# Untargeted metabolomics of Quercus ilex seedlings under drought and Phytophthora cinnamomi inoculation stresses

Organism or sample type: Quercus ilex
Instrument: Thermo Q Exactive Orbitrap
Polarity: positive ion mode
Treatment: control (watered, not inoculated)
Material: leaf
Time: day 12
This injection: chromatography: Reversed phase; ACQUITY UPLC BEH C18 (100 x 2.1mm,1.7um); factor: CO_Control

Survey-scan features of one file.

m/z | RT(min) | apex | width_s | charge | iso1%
567.2419 | 5.26 | 1.8e6 | 3 | 1 | 28
347.1483 | 5.27 | 3.8e6 | 3 | 1 | 19
182.1900 | 5.27 | 1.9e6 | 3 | 1 | 17
227.1636 | 5.27 | 3.3e6 | 4 | 1 | 15
209.1144 | 5.28 | 5.5e6 | 3 | 1 | 12
581.2193 | 5.28 | 3.9e6 | 3 | 1 | 32
465.1360 | 5.28 | 1.7e6 | 3 | 1 | 21
487.1776 | 5.29 | 7.9e6 | 3 | 1 | 23
571.1985 | 5.29 | 2.3e6 | 3 | 1 | 27
136.9893 | 5.29 | 1.9e6 | 158 | - | -
196.0026 | 5.29 | 6.4e6 | 156 | - | -
214.1433 | 5.30 | 3.1e6 | 3 | 1 | 12
465.1960 | 5.30 | 2.7e6 | 3 | 1 | 27
463.2161 | 5.30 | 2.1e6 | 4 | 1 | 24
611.4478 | 5.30 | 1.6e6 | 3 | 1 | 45
179.1063 | 5.30 | 1.0e7 | 3 | 1 | 12
393.2263 | 5.30 | 2.0e6 | 2 | 1 | 30
161.0957 | 5.30 | 1.5e6 | 3 | - | -
313.0955 | 5.30 | 1.4e6 | 3 | - | -
325.1275 | 5.31 | 2.0e6 | 3 | 1 | 18
193.1221 | 5.31 | 1.5e6 | 3 | - | -
235.0726 | 5.31 | 1.5e6 | 3 | - | -
451.0862 | 5.31 | 3.7e6 | 3 | 1 | 23
383.1305 | 5.31 | 3.1e6 | 3 | 1 | 19
357.1876 | 5.31 | 1.9e6 | 2 | - | -
473.1775 | 5.32 | 4.0e6 | 3 | 1 | 27
451.1954 | 5.32 | 2.5e6 | 3 | 1 | 29
481.2270 | 5.32 | 1.8e6 | 4 | - | -
331.1532 | 5.32 | 1.8e6 | 3 | - | -
378.1750 | 5.32 | 1.6e6 | 3 | - | -
211.1300 | 5.32 | 7.7e6 | 3 | 1 | 11
465.1721 | 5.32 | 5.1e6 | 3 | 1 | 22
171.1375 | 5.33 | 3.0e6 | 3 | 1 | 11
285.1303 | 5.33 | 1.8e6 | 3 | - | -
177.0906 | 5.33 | 7.2e6 | 3 | 1 | 13
247.1299 | 5.33 | 5.8e6 | 3 | 1 | 12
212.1277 | 5.33 | 5.1e6 | 3 | 1 | 10
142.1224 | 5.33 | 3.7e6 | 3 | - | -
348.7721 | 5.33 | 3.2e6 | 3 | 2 | 47
195.1013 | 5.33 | 2.1e6 | 3 | 1 | 13
359.7630 | 5.33 | 1.6e6 | 2 | 2 | 46
460.2167 | 5.33 | 1.4e6 | 3 | - | -
353.1564 | 5.34 | 3.3e6 | 3 | 1 | 17
457.0367 | 5.34 | 3.2e6 | 4 | 1 | 20
303.0129 | 5.34 | 1.1e7 | 3 | 1 | 14
515.2088 | 5.34 | 9.3e6 | 3 | 1 | 26
153.1270 | 5.34 | 2.9e6 | 10 | 1 | 14
493.2269 | 5.34 | 2.8e6 | 3 | 1 | 24
392.2271 | 5.35 | 8.0e6 | 3 | 1 | 17
226.1513 | 5.35 | 2.6e6 | 3 | - | -
385.1252 | 5.35 | 2.2e6 | 3 | 1 | 22
366.1427 | 5.35 | 2.1e6 | 3 | 2 | 45
445.1464 | 5.35 | 1.8e6 | 3 | 1 | 20
510.2536 | 5.35 | 1.7e6 | 3 | 1 | 24
193.0618 | 5.35 | 1.5e6 | 3 | - | -
311.1484 | 5.36 | 1.2e7 | 4 | 1 | 18
139.1115 | 5.36 | 1.0e7 | 3 | 1 | 11
329.1589 | 5.36 | 1.0e7 | 3 | 1 | 20
400.0807 | 5.36 | 4.6e6 | 3 | 1 | 20
715.3135 | 5.36 | 4.5e6 | 2 | 1 | 35
125.0594 | 5.36 | 3.8e6 | 3 | - | -
371.1671 | 5.36 | 3.5e6 | 4 | 1 | 22
347.1693 | 5.36 | 2.4e6 | 3 | 1 | 21
267.1561 | 5.36 | 2.3e6 | 3 | 1 | 14
533.2195 | 5.36 | 2.1e6 | 3 | 1 | 29
433.1673 | 5.36 | 1.6e6 | 3 | - | -
387.2005 | 5.36 | 4.8e6 | 3 | 1 | 20
431.1215 | 5.36 | 3.2e6 | 3 | 1 | 18
470.3692 | 5.36 | 2.3e6 | 3 | 1 | 24
498.4003 | 5.37 | 3.2e6 | 3 | 1 | 29
409.1825 | 5.37 | 2.8e6 | 3 | 1 | 24
183.1013 | 5.37 | 1.8e6 | 3 | - | -
522.1808 | 5.37 | 1.4e6 | 3 | - | -
209.1532 | 5.37 | 1.2e7 | 4 | 1 | 14
185.1169 | 5.37 | 7.9e6 | 4 | 1 | 12
662.2219 | 5.37 | 4.1e6 | 3 | 1 | 39
527.1360 | 5.37 | 3.7e6 | 3 | 1 | 25
145.0856 | 5.37 | 2.3e6 | 3 | - | -
335.1329 | 5.37 | 2.1e6 | 3 | 1 | 20
283.1535 | 5.37 | 1.8e6 | 4 | - | -
203.1274 | 5.37 | 1.6e6 | 3 | - | -
169.1219 | 5.38 | 7.6e6 | 5 | 1 | 11
225.1092 | 5.38 | 9.1e6 | 3 | 1 | 10
498.2534 | 5.38 | 6.7e6 | 3 | 1 | 22
433.2059 | 5.38 | 3.2e6 | 5 | - | -
260.0906 | 5.38 | 2.1e6 | 2 | 2 | 21
473.1627 | 5.38 | 1.4e6 | 3 | - | -
465.1714 | 5.39 | 3.2e6 | 3 | 1 | 23
163.0750 | 5.39 | 7.8e6 | 4 | 1 | 11
249.1456 | 5.39 | 2.3e6 | 2 | 1 | 12
181.0856 | 5.39 | 1.7e6 | 3 | - | -
383.1304 | 5.40 | 7.6e6 | 3 | 1 | 18
378.1750 | 5.40 | 4.2e6 | 3 | 1 | 17
501.1931 | 5.40 | 5.7e6 | 3 | 1 | 22
479.2113 | 5.40 | 2.8e6 | 3 | 1 | 26
581.2191 | 5.40 | 1.9e6 | 3 | 1 | 33
467.1515 | 5.41 | 2.3e6 | 5 | - | -
417.1723 | 5.41 | 1.8e6 | 3 | 1 | 22
441.1957 | 5.41 | 1.5e6 | 3 | - | -
412.2167 | 5.41 | 1.5e6 | 2 | - | -
109.0645 | 5.41 | 5.9e6 | 3 | - | -
292.7221 | 5.41 | 3.5e6 | 3 | 2 | 34
163.1113 | 5.41 | 2.5e6 | 3 | - | -
263.1039 | 5.41 | 1.6e6 | 3 | - | -
345.1536 | 5.41 | 1.5e6 | 3 | - | -
471.2707 | 5.42 | 1.3e7 | 3 | 1 | 29
105.0696 | 5.42 | 1.2e7 | 3 | 1 | 8
101.0595 | 5.42 | 1.1e7 | 3 | 1 | 6
135.0801 | 5.42 | 1.0e7 | 3 | 1 | 9
119.0853 | 5.42 | 1.0e7 | 3 | 1 | 10
443.1878 | 5.42 | 6.0e6 | 3 | 1 | 21
108.0886 | 5.42 | 5.9e6 | 3 | - | -
151.0750 | 5.42 | 5.7e6 | 3 | 1 | 10
309.1004 | 5.42 | 5.5e6 | 3 | 1 | 13
584.4369 | 5.42 | 5.3e6 | 3 | 1 | 34
177.1270 | 5.42 | 5.1e6 | 3 | 1 | 12
244.1215 | 5.42 | 4.6e6 | 2 | 2 | 27
171.1164 | 5.42 | 3.8e6 | 3 | 1 | 16
179.1426 | 5.42 | 3.6e6 | 3 | 1 | 15
133.1009 | 5.42 | 3.5e6 | 3 | 1 | 12
338.0803 | 5.42 | 3.1e6 | 3 | 1 | 23
133.0645 | 5.42 | 2.5e6 | 3 | - | -
589.2243 | 5.42 | 2.5e6 | 2 | 1 | 31
121.0645 | 5.42 | 2.4e6 | 3 | - | -
495.1827 | 5.42 | 2.4e6 | 3 | 1 | 19
165.1270 | 5.42 | 1.9e6 | 3 | - | -
584.2690 | 5.42 | 1.8e6 | 2 | 1 | 35
91.0539 | 5.42 | 1.5e6 | 3 | - | -
159.1164 | 5.42 | 1.5e6 | 3 | - | -
449.1772 | 5.42 | 1.2e7 | 3 | 1 | 22
270.2058 | 5.42 | 9.0e6 | 3 | 1 | 17
93.0696 | 5.42 | 2.4e6 | 3 | - | -
468.2430 | 5.42 | 1.8e6 | 5 | 1 | 24
267.1222 | 5.42 | 1.8e6 | 5 | - | -
211.1299 | 5.43 | 3.0e6 | 3 | 1 | 10
537.1932 | 5.43 | 2.5e6 | 3 | 1 | 26
451.2163 | 5.43 | 2.1e6 | 3 | 1 | 22
529.2042 | 5.43 | 1.6e6 | 3 | 1 | 39
401.1563 | 5.44 | 3.2e6 | 2 | 1 | 21
183.1376 | 5.45 | 2.2e6 | 4 | 1 | 12
559.2140 | 5.46 | 2.8e6 | 5 | 1 | 34
554.2586 | 5.46 | 2.0e6 | 5 | 1 | 28
531.2037 | 5.46 | 1.7e6 | 4 | 1 | 23
353.1565 | 5.46 | 1.1e7 | 3 | 1 | 17
249.1116 | 5.46 | 1.1e7 | 5 | 1 | 14
193.0857 | 5.46 | 2.4e6 | 6 | 1 | 15
348.2011 | 5.46 | 2.1e6 | 3 | 1 | 16
475.1776 | 5.47 | 4.0e6 | 3 | 1 | 22
187.1325 | 5.47 | 3.7e6 | 3 | 1 | 13
333.0938 | 5.47 | 2.2e6 | 3 | 1 | 17
409.1577 | 5.47 | 1.6e6 | 3 | 1 | 22
363.1432 | 5.47 | 1.1e7 | 3 | 1 | 21
547.1776 | 5.47 | 9.4e6 | 3 | 1 | 28
209.1144 | 5.47 | 7.9e6 | 3 | 1 | 11
211.1689 | 5.47 | 4.0e6 | 3 | 1 | 13
131.0489 | 5.47 | 2.9e6 | 4 | 1 | 12
162.0910 | 5.47 | 2.1e6 | 3 | - | -
232.1903 | 5.47 | 1.7e6 | 3 | - | -
193.1584 | 5.48 | 4.7e6 | 3 | 1 | 16
413.2138 | 5.48 | 4.3e6 | 3 | 1 | 22
373.2214 | 5.48 | 2.8e6 | 3 | 1 | 17
542.2223 | 5.48 | 2.8e6 | 3 | 1 | 30
175.1478 | 5.48 | 1.8e6 | 4 | 1 | 15
147.0437 | 5.48 | 1.7e6 | 9 | - | -
383.1304 | 5.50 | 3.1e6 | 3 | 1 | 18
211.0961 | 5.50 | 3.0e6 | 3 | 1 | 14
545.1982 | 5.50 | 1.9e6 | 3 | 1 | 26
487.0837 | 5.51 | 1.0e7 | 3 | 1 | 24
389.1774 | 5.51 | 8.5e6 | 3 | 1 | 19
303.0493 | 5.51 | 7.3e6 | 3 | 1 | 15
443.1901 | 5.51 | 6.5e6 | 3 | 1 | 22
263.1273 | 5.51 | 6.1e6 | 3 | 1 | 16
205.1431 | 5.51 | 5.2e6 | 3 | 1 | 11
233.1167 | 5.51 | 2.2e6 | 3 | 1 | 16
141.1271 | 5.51 | 1.8e6 | 3 | - | -
384.2220 | 5.51 | 1.7e6 | 3 | - | -
361.1639 | 5.51 | 1.5e6 | 3 | 1 | 19
529.2035 | 5.52 | 5.2e6 | 3 | 1 | 28
524.2481 | 5.52 | 3.5e6 | 3 | 1 | 32
397.1638 | 5.52 | 2.0e6 | 4 | 1 | 25
507.2214 | 5.52 | 1.5e6 | 3 | 1 | 30
207.0648 | 5.52 | 4.7e6 | 3 | 1 | 12
366.2116 | 5.52 | 3.9e6 | 3 | 1 | 16
402.1834 | 5.52 | 1.6e6 | 3 | 2 | 45
482.2586 | 5.53 | 2.3e6 | 3 | 1 | 21
394.2428 | 5.53 | 1.5e6 | 3 | 1 | 19
331.1744 | 5.54 | 1.5e6 | 4 | 1 | 20
571.1986 | 5.54 | 3.4e6 | 3 | 1 | 28
303.0130 | 5.55 | 5.3e6 | 3 | 1 | 15
449.0705 | 5.55 | 4.0e6 | 3 | 1 | 23
597.2295 | 5.55 | 2.9e6 | 3 | 1 | 33
211.1299 | 5.55 | 2.4e6 | 3 | - | -
455.2112 | 5.55 | 1.5e6 | 3 | - | -
471.0525 | 5.55 | 1.4e6 | 3 | - | -
189.1270 | 5.55 | 7.6e6 | 4 | 1 | 13
151.1114 | 5.55 | 5.8e6 | 8 | - | -
163.1114 | 5.55 | 4.4e6 | 3 | 1 | 14
270.2058 | 5.55 | 1.9e6 | 5 | 1 | 20
195.1376 | 5.55 | 1.6e6 | 3 | - | -
109.1010 | 5.56 | 7.8e6 | 3 | 1 | 10
